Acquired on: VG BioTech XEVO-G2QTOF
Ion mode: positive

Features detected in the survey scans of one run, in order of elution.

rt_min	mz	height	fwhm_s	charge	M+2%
11.97	970.682	1.7e2	7	-	-
11.97	100.077	1.5e2	5	-	-
11.97	151.096	1.4e2	3	-	-
11.97	103.956	1.4e2	10	-	-
11.97	441.264	1.3e2	7	-	-
11.97	485.322	1.2e2	5	-	-
11.98	224.162	5.0e2	7	-	-
11.98	504.312	4.4e2	7	2	-
11.98	882.609	3.7e2	7	-	-
11.98	1013.674	3.0e2	7	-	-
11.98	482.293	2.5e2	5	-	-
11.98	246.114	1.5e2	7	-	-
11.98	111.092	1.2e2	15	-	-
11.99	969.664	3.4e2	7	-	-
11.99	207.159	3.0e2	3	-	-
11.99	251.188	2.3e2	6	-	-
11.99	142.098	2.0e2	3	-	-
11.99	817.647	1.8e2	4	-	-
11.99	927.638	1.8e2	9	-	-
11.99	189.965	1.6e2	13	-	-
11.99	102.073	1.5e2	9	-	-
11.99	279.091	1.5e2	3	-	-
11.99	365.183	1.4e2	3	-	-
11.99	100.111	1.4e2	8	-	-
11.99	549.336	1.3e2	5	-	-
11.99	112.085	3.2e2	4	-	-
11.99	493.844	3.0e2	7	2	-
11.99	413.177	1.8e2	3	-	-
11.99	184.987	1.7e2	11	-	-
11.99	860.652	1.6e2	9	-	-
12.00	526.319	4.3e2	9	-	-
12.00	505.307	2.9e2	3	-	-
12.00	816.633	1.9e2	4	-	-
12.00	471.830	1.2e2	2	-	-
12.00	326.381	1.2e2	2	-	-
12.01	772.616	2.7e2	3	-	-
12.01	425.158	2.1e2	7	-	-
12.02	925.611	5.1e2	4	-	-
12.02	794.533	3.0e2	5	-	-
12.02	409.165	2.1e2	5	-	-
12.02	641.539	1.5e2	6	-	-
12.02	355.422	1.4e2	2	-	-
12.03	233.083	2.3e2	2	-	-
12.03	337.210	2.1e2	17	-	-
12.03	171.152	2.0e2	5	-	-
12.03	548.335	2.0e2	12	-	-
12.03	731.135	1.2e2	12	-	-
12.04	640.541	4.0e2	5	1	-
12.04	838.584	3.2e2	5	-	-
12.05	749.510	5.2e2	6	-	-
12.05	573.417	5.0e2	8	-	-
12.05	684.562	4.7e2	5	-	-
12.05	728.585	3.1e2	4	-	-
12.05	883.606	2.4e2	7	-	-
12.05	427.163	1.5e2	7	-	-
12.05	429.004	1.5e2	6	-	-
12.05	706.490	4.7e2	7	-	-
12.05	504.304	3.0e2	7	-	-
12.05	728.599	1.9e2	5	-	-
12.06	881.578	3.4e2	4	-	-
12.06	618.451	3.2e2	4	-	-
12.06	565.148	3.2e2	6	-	-
12.06	347.183	2.1e2	13	-	-
12.06	184.984	1.8e2	4	-	-
12.06	508.453	1.6e2	5	-	-
12.06	383.178	1.3e2	4	-	-
12.09	485.360	5.1e2	5	-	-
12.09	838.569	4.0e2	5	-	-
12.09	236.963	3.3e2	6	-	-
12.09	202.175	1.8e2	5	-	-
12.09	662.448	1.3e2	4	-	-
12.09	970.643	1.3e2	6	-	-
12.10	231.099	3.5e2	17	-	-
12.10	233.077	3.0e2	9	-	-
12.10	485.353	2.8e2	5	-	-
12.10	236.144	2.7e2	6	-	-
12.10	485.374	2.4e2	5	-	-
12.10	750.512	2.1e2	4	-	-
12.10	809.538	1.5e2	8	-	-
12.10	772.627	1.5e2	5	-	-
12.10	88.076	1.3e2	10	-	-
12.10	530.379	1.3e2	6	-	-
12.10	59.061	1.2e2	5	-	-
12.11	207.161	2.8e2	8	-	-
12.11	247.114	1.9e2	9	-	-
12.11	399.192	1.4e2	9	-	-
12.11	277.103	1.3e2	10	-	-
12.11	596.526	1.2e2	4	-	-
12.12	925.615	2.0e2	4	-	-
12.12	229.140	2.0e2	9	-	-
12.12	182.188	1.8e2	6	-	-
12.12	275.128	1.8e2	11	-	-
12.13	529.385	3.4e2	11	-	-
12.13	351.192	2.7e2	5	-	-
12.13	189.957	1.7e2	3	-	-
12.14	350.183	1.3e2	5	-	-
12.14	171.146	4.0e2	8	-	-
12.14	353.211	2.9e2	9	-	-
12.14	381.166	2.6e2	5	-	-
12.14	149.021	1.4e2	3	-	-
12.15	427.378	5.4e2	7	1	-
12.15	369.194	1.6e2	4	-	-
12.15	235.136	1.4e2	6	-	-
12.16	207.158	3.2e2	8	-	-
12.16	128.107	2.9e2	8	-	-
12.16	351.185	2.5e2	4	-	-
12.16	170.098	1.8e2	7	-	-
12.16	114.091	1.6e2	3	-	-
12.16	950.601	1.2e2	4	-	-
12.17	335.195	4.6e2	6	-	-
12.17	526.230	2.1e2	7	-	-
12.17	399.200	2.0e2	7	-	-
12.17	235.178	2.0e2	8	-	-
12.17	529.397	1.9e2	4	-	-
12.17	365.157	1.8e2	5	-	-
12.17	338.336	1.8e2	5	-	-
12.17	925.629	1.2e2	9	-	-
12.18	367.181	3.1e2	9	-	-
12.18	429.003	1.9e2	4	-	-
12.19	391.289	1.3e2	6	-	-
12.19	507.219	1.2e2	5	-	-
12.20	242.285	1.9e2	13	-	-
12.20	229.142	1.3e2	5	-	-
12.20	191.962	1.3e2	11	-	-
12.20	235.133	1.2e2	4	-	-
12.20	809.548	1.2e2	8	-	-
12.24	233.080	2.7e2	6	-	-
12.24	347.180	2.7e2	6	-	-
12.25	142.098	2.4e2	1	-	-
12.25	425.158	1.4e2	5	-	-
12.25	103.131	1.4e2	7	-	-
12.25	365.178	3.7e2	3	-	-
12.25	525.211	1.9e2	2	-	-
12.25	425.153	1.2e2	10	-	-
12.26	124.087	5.6e2	12	-	-
12.26	335.198	4.3e2	16	-	-
12.26	128.107	2.5e2	9	-	-
12.26	381.167	2.5e2	2	-	-
12.26	273.111	2.0e2	5	-	-
12.26	170.093	1.8e2	5	-	-
12.26	191.959	1.3e2	3	-	-
12.27	391.284	1.2e2	4	-	-
12.27	379.151	1.2e2	8	-	-
12.28	349.181	4.0e2	3	-	-
12.28	136.022	2.2e2	8	-	-
12.28	279.096	2.2e2	8	-	-
12.28	429.247	2.0e2	1	-	-
12.28	240.163	2.6e2	8	-	-
12.28	383.183	1.7e2	3	-	-
12.28	409.163	1.4e2	4	-	-
12.29	353.209	3.5e2	3	-	-
12.29	367.187	3.0e2	12	-	-
12.29	251.185	1.6e2	4	-	-
12.30	525.228	4.0e2	7	-	-
12.30	236.142	2.0e2	3	-	-
12.30	246.120	1.2e2	3	-	-
12.31	242.286	2.8e2	5	-	-
12.31	184.984	2.4e2	4	-	-
12.31	198.146	1.4e2	4	-	-
12.31	136.025	1.2e2	3	-	-
12.32	102.074	2.0e2	9	-	-
12.32	949.608	1.7e2	5	-	-
12.32	191.963	1.6e2	3	-	-
12.32	353.215	3.1e2	4	-	-
12.32	429.233	2.6e2	9	-	-
12.32	235.179	2.5e2	8	-	-
12.32	317.136	1.3e2	3	-	-
12.33	349.172	3.8e2	4	-	-
12.33	151.096	1.2e2	4	-	-
12.34	111.019	2.6e2	15	-	-
12.34	425.159	1.3e2	6	-	-
12.34	873.169	1.2e2	4	-	-
12.38	171.149	4.0e2	6	-	-
12.38	242.283	3.0e2	4	-	-
12.38	207.158	2.8e2	5	-	-
12.39	182.192	2.0e2	8	-	-
12.40	189.961	2.2e2	8	-	-
12.40	415.181	1.5e2	5	-	-
12.40	110.020	1.4e2	7	-	-
12.40	112.087	3.5e2	4	-	-
12.40	525.236	2.7e2	7	-	-
12.40	247.117	1.2e2	2	-	-
12.41	354.409	5.3e2	14	1	-
12.41	202.184	2.3e2	4	-	-
12.41	347.182	1.7e2	9	-	-
12.41	413.174	1.3e2	9	-	-
12.41	275.133	1.2e2	8	-	-
12.42	240.159	3.0e2	14	-	-
12.42	347.188	2.1e2	5	-	-
12.42	425.149	1.5e2	13	-	-
12.43	231.099	3.4e2	3	-	-
12.43	335.206	3.0e2	10	-	-
12.43	102.091	2.7e2	3	-	-
12.43	187.127	2.4e2	3	-	-
12.43	233.085	1.9e2	2	-	-
12.43	853.560	1.5e2	1	-	-
12.43	383.181	2.1e2	3	-	-
12.43	198.145	1.2e2	3	-	-
12.44	171.147	3.0e2	5	-	-
12.44	247.115	1.9e2	7	-	-
12.44	399.204	1.8e2	6	-	-
12.44	422.303	1.6e2	12	-	-
12.44	441.260	1.3e2	7	-	-
12.45	207.153	2.0e2	4	-	-
12.45	370.405	1.4e2	6	-	-
12.45	170.092	1.2e2	7	-	-
12.46	365.176	2.4e2	5	-	-
12.46	381.165	2.1e2	4	-	-
12.47	234.963	5.4e2	21	-	-
12.47	536.162	5.0e2	1	-	-
12.47	569.367	2.6e2	4	-	-
12.47	236.143	2.6e2	9	-	-
12.47	129.066	2.1e2	4	-	-
12.47	284.330	1.8e2	6	-	-
12.47	538.162	3.2e2	5	-	-
12.47	242.288	1.9e2	7	-	-
12.47	251.189	1.7e2	10	-	-
12.47	413.179	1.2e2	6	-	-
12.51	536.170	5.1e2	8	-	-
12.51	351.194	5.1e2	15	-	-
12.51	275.125	2.3e2	8	-	-
12.51	363.160	2.1e2	7	-	-
12.51	100.075	1.9e2	4	-	-
12.51	321.141	1.2e2	7	-	-
12.51	354.415	3.4e2	4	1	-
12.51	381.156	1.7e2	7	-	-
12.51	379.153	1.3e2	15	-	-
12.52	136.022	1.9e2	7	-	-
12.52	242.279	1.6e2	7	-	-
12.53	354.404	2.6e2	7	-	-
12.53	383.176	1.8e2	5	-	-
12.53	191.959	1.8e2	6	-	-
12.54	122.922	1.8e2	16	-	-
12.54	252.216	1.2e2	7	-	-
12.55	224.173	2.5e2	4	-	-
12.55	331.153	1.2e2	5	-	-
12.55	284.324	1.2e2	9	-	-
12.56	273.167	2.4e2	4	-	-
12.56	182.189	2.3e2	4	-	-
12.56	375.213	1.5e2	15	-	-
12.57	354.410	3.1e2	3	-	-
12.57	235.178	2.7e2	4	-	-
12.57	170.097	1.8e2	4	-	-
12.57	338.343	1.5e2	6	-	-
12.57	112.016	1.3e2	4	-	-
12.57	116.107	1.3e2	7	-	-
12.58	536.158	5.1e2	5	1	-
12.58	365.171	3.5e2	12	-	-
12.58	229.141	2.2e2	6	-	-
12.58	187.126	1.7e2	4	-	-
12.58	277.104	1.5e2	6	-	-
12.59	242.284	1.8e2	6	-	-
12.59	321.131	1.2e2	3	-	-
12.59	731.139	1.2e2	6	-	-
12.59	236.142	3.0e2	5	-	-
12.59	182.192	2.9e2	12	-	-
12.59	103.957	2.6e2	7	-	-
12.59	184.983	1.6e2	12	-	-
12.59	351.180	1.5e2	6	-	-
12.60	517.296	1.6e2	5	-	-
12.60	145.986	1.6e2	2	-	-
12.60	103.954	1.5e2	20	-	-
12.60	705.145	1.4e2	7	-	-
12.60	399.199	1.2e2	6	-	-
12.61	202.179	4.8e2	7	-	-
12.61	365.182	1.6e2	6	-	-
12.62	254.152	5.8e2	8	-	-
12.62	240.159	3.8e2	8	-	-
12.62	202.183	3.6e2	5	-	-
12.62	110.019	3.2e2	9	-	-
12.62	337.215	2.2e2	6	-	-
12.62	225.164	2.0e2	7	-	-
12.62	897.606	1.6e2	3	-	-
12.65	102.074	2.6e2	5	-	-
12.65	429.246	2.5e2	11	-	-
12.65	111.092	2.4e2	8	-	-
12.65	399.185	1.2e2	4	-	-
12.66	351.188	2.6e2	7	-	-
12.66	234.960	4.6e2	11	-	-
12.66	207.159	2.8e2	9	-	-
12.66	113.087	1.2e2	4	-	-
12.67	187.126	2.1e2	5	-	-
12.67	425.159	1.2e2	2	-	-
12.68	86.079	1.9e2	4	-	-
12.68	141.959	1.8e2	3	-	-
12.68	321.139	1.3e2	3	-	-
12.69	128.107	5.0e2	8	-	-
12.69	246.118	1.6e2	17	-	-
12.69	170.098	1.6e2	3	-	-
12.69	391.290	1.2e2	6	-	-
12.70	236.964	5.0e2	16	-	-
12.70	565.144	2.7e2	11	-	-
12.70	233.078	2.2e2	5	-	-
12.70	337.219	2.2e2	2	-	-
12.70	142.095	1.8e2	6	-	-
12.70	198.147	1.3e2	8	-	-
12.70	383.187	1.2e2	15	-	-
12.70	122.097	1.6e2	4	-	-
12.70	765.516	1.3e2	3	-	-
12.70	567.158	1.2e2	5	-	-
12.71	136.022	1.6e2	9	-	-
12.71	519.291	1.3e2	10	-	-
12.72	112.085	3.5e2	3	-	-
12.72	367.193	3.0e2	4	-	-
12.72	149.024	2.9e2	2	-	-
12.72	351.206	1.5e2	8	-	-
12.72	321.133	1.3e2	2	-	-
12.73	122.924	1.9e2	3	-	-
12.73	229.145	1.9e2	6	-	-
12.73	409.165	1.5e2	3	-	-
12.73	338.339	1.4e2	3	-	-
12.73	129.065	1.3e2	3	-	-
12.74	365.174	4.2e2	2	-	-
12.74	565.155	2.0e2	4	-	-
12.74	336.202	1.3e2	3	-	-
12.74	731.143	1.2e2	5	-	-
12.74	143.125	1.2e2	4	-	-
12.74	277.992	1.3e2	5	-	-
12.79	355.111	2.0e2	5	-	-
12.81	132.531	5.2e2	3	-	-
12.81	109.521	5.0e2	3	-	-
12.81	92.502	3.4e2	3	-	-
12.81	117.959	3.1e2	6	-	-
12.81	113.517	2.9e2	3	-	-
12.81	100.511	2.3e2	4	-	-
12.81	92.008	1.2e2	6	-	-
12.82	114.016	6.0e2	3	-	-
12.82	763.141	3.4e2	3	-	-
12.82	153.997	3.2e2	5	-	-
12.82	179.993	1.8e2	4	-	-
12.82	108.021	1.6e2	5	-	-
12.83	158.984	4.2e2	6	-	-
12.83	258.913	3.5e2	4	-	-
12.83	284.909	2.9e2	7	-	-
12.83	148.060	2.8e2	3	-	-
12.83	166.983	1.8e2	7	-	-
12.84	449.108	2.4e2	7	-	-
12.84	355.104	1.5e2	10	-	-
12.86	125.963	2.6e2	4	-	-
12.86	183.959	2.5e2	4	-	-
12.86	163.035	1.6e2	4	-	-
12.86	181.981	1.5e2	4	-	-
12.86	130.490	1.4e2	6	-	-
12.87	165.982	5.8e2	11	-	-
12.87	137.963	3.2e2	3	-	-
12.87	193.007	2.2e2	4	-	-
12.87	108.960	1.8e2	8	-	-
12.88	130.008	5.3e2	9	-	-
12.88	143.040	4.7e2	2	-	-
12.88	102.011	2.4e2	7	-	-
12.88	110.520	2.0e2	6	-	-
12.88	196.992	2.0e2	4	-	-
12.88	168.996	1.6e2	4	-	-
12.88	169.084	1.5e2	3	-	-
12.89	140.949	2.7e2	4	-	-
12.89	238.936	1.5e2	3	-	-
12.90	127.975	1.6e2	4	-	-
12.92	256.915	5.3e2	9	-	-
12.92	161.981	1.9e2	3	-	-
12.92	353.831	1.3e2	6	-	-
12.93	258.889	4.0e2	3	-	-
12.93	284.909	3.8e2	3	-	-
12.93	147.930	2.9e2	6	-	-
12.93	356.840	2.7e2	2	-	-
12.93	156.989	2.5e2	11	-	-
12.93	242.983	1.9e2	7	-	-
12.93	160.985	1.5e2	5	-	-
12.93	159.983	1.2e2	1	-	-
12.93	239.892	1.2e2	3	-	-
12.94	249.909	3.3e2	3	1	-
12.94	258.884	3.0e2	4	-	-
12.94	188.956	2.6e2	4	-	-
12.94	98.983	1.8e2	8	-	-
12.94	280.914	1.5e2	3	-	-
12.94	253.907	1.8e2	2	-	-
12.94	274.855	1.7e2	2	-	-
12.94	102.013	3.7e2	11	-	-
12.94	186.953	3.4e2	2	-	-
12.94	113.019	2.2e2	4	-	-
12.94	242.880	1.9e2	4	-	-
12.95	143.038	3.8e2	4	-	-
12.96	146.979	2.6e2	5	-	-
12.96	283.908	2.2e2	3	-	-
12.96	141.983	2.1e2	2	-	-
12.96	143.040	5.5e2	5	-	-
12.96	144.981	3.6e2	8	-	-
12.96	213.890	2.1e2	4	-	-
12.96	172.959	1.6e2	11	-	-
12.96	102.033	1.4e2	4	-	-
12.96	109.522	1.3e2	10	-	-
12.97	139.988	3.4e2	7	-	-
12.98	91.502	1.9e2	7	-	-
12.99	182.963	6.0e2	6	-	-
12.99	186.981	4.1e2	6	-	-
12.99	143.958	2.6e2	7	-	-
12.99	169.967	1.9e2	3	-	-
12.99	124.959	1.2e2	4	-	-
13.01	193.929	4.2e2	6	-	-
13.01	183.989	3.5e2	5	-	-
13.01	109.022	3.1e2	10	-	-
